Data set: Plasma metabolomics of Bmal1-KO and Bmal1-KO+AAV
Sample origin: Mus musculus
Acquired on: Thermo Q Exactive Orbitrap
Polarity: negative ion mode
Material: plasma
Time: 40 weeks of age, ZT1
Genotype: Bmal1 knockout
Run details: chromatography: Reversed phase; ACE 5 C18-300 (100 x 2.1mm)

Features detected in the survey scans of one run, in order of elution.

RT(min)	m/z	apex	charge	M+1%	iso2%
8.24	261.123	1.2e5	-	-	-
8.25	480.003	1.8e5	-	-	-
8.25	404.192	3.7e5	1	21	-
8.25	514.980	2.1e5	1	25	-
8.25	158.847	1.9e5	-	-	-
8.25	212.321	1.6e5	-	-	-
8.25	705.059	1.4e5	1	33	-
8.25	168.836	1.4e5	-	-	-
8.25	211.739	1.0e5	-	-	-
8.25	166.833	9.0e4	-	-	-
8.26	197.808	5.9e5	-	-	-
8.26	195.811	4.1e5	-	-	-
8.26	199.805	2.7e5	-	-	-
8.26	255.822	1.9e5	-	-	-
8.26	462.968	1.8e5	1	18	-
8.26	257.818	1.7e5	-	-	-
8.26	172.830	1.4e5	-	-	-
8.26	243.990	1.1e5	-	-	-
8.26	96.960	8.6e4	-	-	-
8.26	132.045	4.9e5	-	-	-
8.26	341.960	3.3e5	-	-	-
8.26	80.964	1.7e5	-	-	-
8.26	210.994	1.6e5	-	-	-
8.26	728.136	1.2e5	1	40	-
8.26	261.008	1.1e5	-	-	-
8.26	262.091	2.8e5	1	16	-
8.26	79.954	2.0e5	-	-	-
8.26	170.833	1.8e5	-	-	-
8.26	681.984	1.4e5	1	35	-
8.26	325.982	1.3e5	-	-	-
8.26	92.007	1.3e5	-	-	-
8.27	551.097	5.6e5	1	28	8
8.27	357.932	1.6e5	-	-	-
8.27	284.073	9.1e4	-	-	-
8.27	286.089	2.5e5	1	20	-
8.27	573.079	1.6e5	-	-	-
8.27	450.074	1.1e5	-	-	-
8.27	269.961	3.8e5	-	-	-
8.27	387.165	1.4e5	-	-	-
8.27	493.983	1.2e5	-	-	-
8.27	295.963	1.2e5	-	-	-
8.27	311.124	1.2e5	-	-	-
8.27	162.056	1.1e5	-	-	-
8.28	360.070	4.4e5	1	17	-
8.28	283.069	3.7e5	-	-	-
8.28	356.098	2.7e5	1	15	-
8.28	179.035	1.7e5	-	-	-
8.28	212.324	1.5e5	-	-	-
8.28	217.107	1.2e5	-	-	-
8.28	211.675	8.9e4	-	-	-
8.28	271.958	1.3e5	-	-	-
8.28	211.686	9.4e4	-	-	-
8.29	280.973	1.4e5	-	-	-
8.29	326.979	1.4e5	-	-	-
8.29	385.113	1.3e5	1	18	-
8.30	304.122	2.1e5	1	16	-
8.31	153.019	6.4e5	1	9	-
8.32	317.033	4.6e5	1	14	5
8.32	267.992	9.3e4	-	-	-
8.32	193.050	1.4e5	1	10	-
8.33	239.997	3.7e5	1	10	-
8.33	340.994	2.2e5	1	15	-
8.33	224.002	9.8e4	-	-	-
8.33	310.000	8.7e4	-	-	-
8.33	317.124	6.9e5	1	15	2
8.33	197.082	9.2e4	1	10	-
8.34	237.077	1.4e5	1	13	-
8.34	337.088	9.1e4	-	-	-
8.34	269.100	5.9e5	1	12	-
8.34	214.108	1.4e5	1	13	-
8.35	274.112	1.3e5	1	17	-
8.36	165.019	4.4e5	1	10	-
8.36	229.144	4.2e5	1	14	-
8.36	433.113	1.9e5	1	23	5
8.36	220.061	1.9e5	1	13	-
8.36	287.186	1.2e5	1	16	-
8.36	222.026	1.2e5	-	-	-
8.37	190.051	5.8e5	1	10	-
8.37	307.140	5.7e5	1	14	3
8.37	258.038	1.1e5	1	14	-
8.37	248.960	2.5e5	-	-	-
8.37	301.038	2.3e5	1	15	4
8.37	152.035	1.3e5	1	6	-
8.37	375.129	1.1e5	1	17	-
8.38	363.117	1.0e5	1	20	-
8.38	134.865	8.8e4	-	-	-
8.39	180.973	3.9e5	-	-	-
8.39	316.948	8.7e4	-	-	-
8.40	102.956	2.1e5	-	-	-
8.41	232.117	1.5e5	1	16	-
8.41	132.868	1.0e5	-	-	-
8.41	186.113	5.9e5	1	10	-
8.41	145.087	2.3e5	-	-	-
8.42	257.103	1.3e5	1	12	-
8.42	130.087	6.1e5	1	7	-
8.42	263.023	3.3e5	1	10	4
8.42	308.072	2.8e5	1	12	-
8.42	230.056	1.5e5	1	11	32
8.42	367.184	9.9e4	1	24	-
8.42	284.111	9.4e4	1	13	-
8.43	199.097	9.9e4	1	10	-
8.44	190.051	2.2e5	1	15	-
8.44	96.969	8.8e4	-	-	-
8.44	370.114	8.6e4	-	-	-
8.45	387.152	1.4e5	1	25	-
8.45	74.024	7.0e5	1	3	-
8.45	228.043	1.4e5	-	-	-
8.45	396.028	1.0e5	1	16	-
8.45	206.028	9.9e4	1	19	-
8.46	385.140	7.1e5	1	22	-
8.46	407.122	6.9e5	1	19	4
8.46	250.025	4.1e5	1	11	31
8.46	304.080	2.0e5	-	-	-
8.46	157.087	1.5e5	1	15	-
8.46	475.109	1.1e5	1	22	-
8.46	276.028	8.5e4	1	15	-
8.46	328.041	5.2e5	1	15	2
8.46	250.072	2.4e5	1	16	-
8.46	322.024	2.0e5	1	16	-
8.46	277.044	2.0e5	-	-	-
8.46	419.125	1.8e5	1	25	-
8.46	372.131	8.7e4	1	18	-
8.46	227.129	8.6e4	-	-	-
8.47	126.092	3.0e5	1	8	-
8.47	371.134	2.5e5	-	-	-
8.47	243.123	1.5e5	1	14	-
8.47	332.125	7.6e5	1	18	11
8.47	272.057	4.2e5	1	12	4
8.47	187.097	1.3e5	-	-	-
8.47	340.044	1.2e5	1	13	-
8.50	184.098	1.9e5	1	9	-
8.50	116.050	1.9e5	-	-	-
8.50	172.040	1.8e5	1	15	-
8.51	144.045	3.6e5	-	-	-
8.51	151.040	3.0e5	1	10	-
8.51	107.050	1.7e5	1	7	-
8.51	414.235	1.7e5	1	22	-
8.51	219.027	1.3e5	1	11	-
8.51	348.087	4.2e5	1	15	5
8.51	370.068	1.8e5	1	16	-
8.52	270.006	2.1e5	-	-	-
8.52	242.140	4.1e5	1	13	-
8.52	168.989	9.1e4	-	-	-
8.53	293.016	4.8e5	1	11	8
8.53	311.021	1.3e5	-	-	-
8.53	270.096	9.2e4	1	11	-
8.53	160.040	1.6e5	-	-	-
8.53	195.066	9.2e4	1	11	-
8.54	231.027	1.8e5	1	11	-
8.54	279.018	4.2e5	1	11	4
8.55	225.113	2.2e5	1	12	-
8.55	456.200	8.7e4	-	-	-
8.56	127.076	2.7e5	1	8	-
8.56	193.048	1.7e5	1	8	-
8.56	159.066	1.9e5	1	9	-
8.56	215.129	1.3e5	1	12	-
8.57	257.103	3.3e5	1	13	-
8.57	240.085	1.2e5	1	11	-
8.58	170.082	1.2e5	-	-	-
8.58	272.057	1.5e5	1	13	-
8.58	250.072	1.1e5	1	15	-
8.59	316.947	9.5e4	-	-	-
8.59	221.045	9.2e4	1	12	-
8.60	186.077	9.2e4	1	11	-
8.60	217.108	2.1e5	1	12	-
8.60	185.082	1.9e5	1	11	-
8.61	281.107	2.0e5	1	13	-
8.61	132.049	1.7e5	1	8	-
8.61	242.943	1.6e5	-	-	-
8.61	270.096	1.5e5	1	12	-
8.62	309.101	1.4e5	1	13	-
8.62	249.007	1.1e5	1	12	-
8.62	429.049	8.9e4	1	19	-
8.63	157.012	3.5e5	-	-	-
8.63	258.038	2.8e5	1	12	-
8.63	146.061	1.1e5	1	12	-
8.63	269.139	9.1e4	1	15	-
8.63	227.129	1.5e5	1	13	-
8.64	183.066	1.0e5	1	9	-
8.65	129.976	8.7e4	-	-	-
8.65	329.124	2.2e5	1	15	-
8.66	201.113	1.0e5	-	-	-
8.66	429.082	3.6e5	1	21	5
8.66	125.061	2.1e5	1	8	-
8.66	635.351	1.4e5	1	35	-
8.66	239.092	1.0e5	-	-	-
8.67	430.208	2.9e5	1	23	-
8.67	237.038	1.4e5	-	-	-
8.67	299.021	1.2e5	-	-	-
8.68	165.055	5.5e5	1	13	-
8.68	244.965	2.1e5	-	-	-
8.68	271.984	1.8e5	-	-	-
8.68	290.040	1.3e5	-	-	-
8.68	146.025	1.3e5	-	-	-
8.68	219.124	1.0e5	-	-	-
8.68	240.085	2.7e5	-	-	-
8.68	322.051	3.7e5	1	14	-
8.68	316.965	2.2e5	-	-	-
8.69	256.989	1.1e5	-	-	-
8.69	382.093	9.5e4	-	-	-
8.69	487.154	4.3e5	-	-	-
8.69	186.740	1.9e5	-	-	-
8.69	79.956	7.8e5	-	-	-
8.69	420.077	6.6e5	1	21	10
8.69	114.019	5.6e5	1	4	-
8.69	464.060	2.0e5	-	-	-
8.69	187.271	1.5e5	-	-	-
8.69	71.013	1.3e5	-	-	-
8.69	316.034	1.3e5	-	-	-
8.69	412.976	1.2e5	-	-	-
8.69	652.074	9.2e4	-	-	-
8.70	160.842	5.6e5	-	-	-
8.70	162.839	5.0e5	-	-	-
8.70	375.020	4.4e5	1	23	6
8.70	115.003	7.4e5	-	-	-
8.70	266.963	2.9e5	-	-	-
8.70	301.073	2.5e5	-	-	-
8.70	255.998	2.2e5	-	-	-
8.70	488.157	1.0e5	-	-	-
8.70	366.118	3.6e5	1	24	-
8.70	92.007	1.0e5	-	-	-
8.70	264.088	9.5e4	-	-	-
8.71	538.154	2.3e5	1	22	-
8.71	471.097	1.6e5	-	-	-
8.71	113.024	2.5e5	-	-	-
8.71	493.078	3.6e5	1	27	-
8.71	175.025	2.7e5	-	-	-
8.71	567.171	1.8e5	1	33	-
8.71	413.039	1.0e5	-	-	-
8.72	419.057	1.4e5	-	-	-
8.72	322.981	4.8e5	1	14	-
8.72	271.984	1.9e5	-	-	-
8.73	361.036	3.0e5	1	19	-
8.73	295.129	1.9e5	1	16	-
8.73	299.020	1.2e5	-	-	-
8.74	195.064	3.4e5	1	10	-
8.75	219.027	3.3e5	1	10	-
8.75	287.015	1.3e5	1	11	-
8.75	127.050	3.5e5	-	-	-
8.75	263.052	1.1e5	1	9	-
8.75	175.097	2.1e5	1	10	-
8.76	193.035	4.4e5	1	7	1
8.76	358.054	1.2e5	1	16	-
8.76	401.181	9.1e4	1	23	-
8.77	337.038	1.1e5	1	17	-
8.78	249.088	7.2e5	1	13	-
8.78	190.051	1.3e5	1	13	-
8.78	241.108	1.3e5	1	12	-
8.78	347.134	9.9e4	1	18	-
8.78	317.075	9.6e4	1	17	-
8.79	186.113	8.5e4	1	12	-
8.81	201.113	3.8e5	1	10	-
8.82	209.045	9.5e4	1	13	-
8.83	171.103	4.6e5	1	10	-
8.83	239.090	2.0e5	1	11	-
8.84	192.066	3.9e5	1	11	-
8.86	336.148	1.3e5	1	17	-
8.87	248.132	3.3e5	1	11	3
8.87	431.098	1.4e5	1	25	8
8.87	162.023	3.9e5	1	8	5
8.87	288.994	1.6e5	1	11	-
8.88	159.102	1.7e5	1	11	11
8.88	203.129	1.1e5	1	12	-
8.88	635.197	8.5e4	1	38	-
8.88	329.027	6.7e5	1	15	8
8.88	244.119	1.9e5	1	11	-
8.88	221.007	1.8e5	1	10	-
8.90	145.087	4.2e5	1	8	-
8.90	239.002	1.2e5	1	11	-
8.90	217.108	6.3e5	1	11	1
8.90	190.051	3.5e5	1	13	-
8.90	172.040	3.2e5	1	12	-
8.91	247.155	8.9e4	1	12	-
8.91	322.096	2.0e5	1	14	-
8.92	288.127	1.1e5	1	17	-
8.92	233.043	4.8e5	1	11	2
8.92	147.045	1.3e5	1	9	-
8.92	387.202	2.6e5	1	20	4
8.92	409.223	9.0e4	1	24	-
8.93	171.066	5.7e5	1	9	1
8.93	349.092	1.3e5	1	18	-
8.93	549.161	9.3e4	1	31	-
8.94	186.113	1.5e5	1	13	-
8.96	274.069	7.7e5	1	14	2
8.96	164.072	1.1e5	-	-	-
8.96	342.056	9.9e4	1	13	-
8.96	190.928	4.6e5	1	3	-
8.96	146.939	3.4e5	-	-	-
8.97	317.114	2.1e5	1	16	4
8.98	181.087	3.6e5	1	12	-
8.98	102.956	2.2e5	-	-	-
8.98	231.931	1.1e5	-	-	-
8.98	132.868	1.1e5	-	-	-
8.98	134.865	9.7e4	-	-	-
8.99	291.091	1.9e5	1	14	6
9.01	215.010	1.3e5	1	11	-
9.01	265.071	9.1e4	1	14	-
9.02	902.453	9.6e4	1	55	17
9.02	306.995	8.5e4	1	12	10
9.03	188.035	4.2e5	1	11	-
9.03	116.050	2.7e5	-	-	-
9.04	279.123	2.7e5	1	18	-
9.04	299.065	2.6e5	1	16	-
9.05	549.161	2.0e5	1	29	7
9.05	201.113	1.5e5	1	10	-
9.05	290.067	1.3e5	1	9	-
9.05	216.124	2.3e5	1	11	-
9.05	195.066	1.2e5	1	12	-
9.06	186.113	9.4e4	1	11	-
9.06	290.010	1.8e5	1	14	-
9.07	189.113	1.1e5	1	12	-
9.07	304.080	1.8e5	1	15	-
9.07	135.045	1.1e5	1	12	-
9.07	209.082	1.1e5	1	12	-
9.08	160.040	7.4e5	-	-	-
9.08	175.097	2.6e5	1	9	-
9.09	321.005	4.5e5	1	12	4
9.09	252.010	2.2e5	-	-	-
9.09	179.035	6.5e5	1	10	-
9.09	289.165	9.7e4	1	16	-
9.10	291.083	8.5e4	-	-	-
9.11	266.139	9.2e4	1	15	-
9.11	152.978	8.5e4	-	-	-
9.11	214.051	9.5e4	1	20	-
9.12	273.044	1.1e5	1	8	-
9.12	184.098	8.9e4	1	12	-
9.12	119.050	3.7e5	1	10	-
9.13	165.055	5.1e5	1	9	-
9.13	385.186	9.7e4	1	21	-
9.14	245.139	1.4e5	1	13	-
9.15	171.103	2.1e5	1	10	-
9.15	247.155	9.3e4	1	12	-
9.16	212.002	4.2e5	1	8	4
9.16	189.113	2.0e5	1	11	-
9.16	151.040	1.3e5	-	-	-
9.17	186.113	1.7e5	1	9	-
9.17	185.082	1.5e5	1	11	-
9.18	197.082	5.3e5	1	11	1
9.18	843.400	2.5e5	1	45	11
9.19	343.139	1.8e5	1	18	-
9.19	234.974	1.6e5	1	9	9
9.20	265.119	3.1e5	1	15	13
9.20	196.098	1.1e5	-	-	-
9.20	281.114	7.1e5	1	15	3
9.20	241.039	1.1e5	-	-	-
9.20	303.096	9.0e4	1	15	-
9.21	231.069	9.3e4	1	19	-
9.21	238.054	2.9e5	1	15	4
9.22	291.090	1.3e5	1	17	7
9.22	274.069	4.0e5	1	14	2
9.23	203.129	3.3e5	1	10	-
9.24	129.976	1.1e5	-	-	-
9.24	225.075	9.3e4	-	-	-
9.25	157.087	4.8e5	1	9	-
9.26	202.051	6.7e5	1	13	1
9.27	215.002	5.7e5	1	9	4
9.27	176.071	3.1e5	1	13	-
9.28	373.186	2.4e5	1	20	-
9.30	199.097	1.9e5	1	10	-
9.30	181.087	1.7e5	1	11	-
9.30	235.102	1.5e5	1	15	-
9.31	232.994	2.5e5	1	9	10
9.31	234.096	1.2e5	-	-	-
9.31	552.246	8.7e4	1	33	-
9.32	447.093	3.9e5	1	24	5
9.32	172.040	1.5e5	1	16	-
9.32	231.077	1.5e5	1	16	-
9.33	174.056	8.0e5	1	11	-
9.33	445.077	3.4e5	1	25	-
9.33	335.125	1.1e5	1	17	-
9.33	190.051	9.8e4	1	10	-
9.33	188.035	2.2e5	1	12	-
9.34	223.061	1.2e5	1	13	-
9.35	324.000	4.7e5	1	15	9
9.35	319.116	9.4e4	1	20	-
9.35	232.022	3.8e5	1	10	-
9.35	203.129	2.6e5	1	11	-
9.35	250.124	8.9e4	-	-	-
9.35	249.013	8.6e4	-	-	-
9.35	248.112	1.8e5	1	22	-
9.35	120.045	9.4e4	-	-	-
9.36	336.143	1.8e5	1	18	-
9.36	313.080	4.2e5	1	16	3
9.37	365.085	5.5e5	1	16	3
9.37	402.170	1.1e5	1	23	-
9.38	217.017	6.5e5	1	8	4
9.38	319.131	2.0e5	1	17	-
9.38	252.136	1.9e5	-	-	-
9.38	173.118	1.3e5	1	9	-
9.39	237.040	2.3e5	1	14	-
9.39	273.170	5.6e5	1	15	-
9.39	385.186	1.3e5	1	20	-
9.39	277.067	1.3e5	1	13	-
9.40	198.113	8.8e4	-	-	-
9.40	262.025	1.4e5	1	15	35
9.41	340.041	2.6e5	1	15	-
9.41	431.122	9.7e4	1	28	-
9.41	316.080	9.5e4	1	14	-
9.41	347.124	3.5e5	1	19	3
9.42	275.104	3.7e5	1	14	4
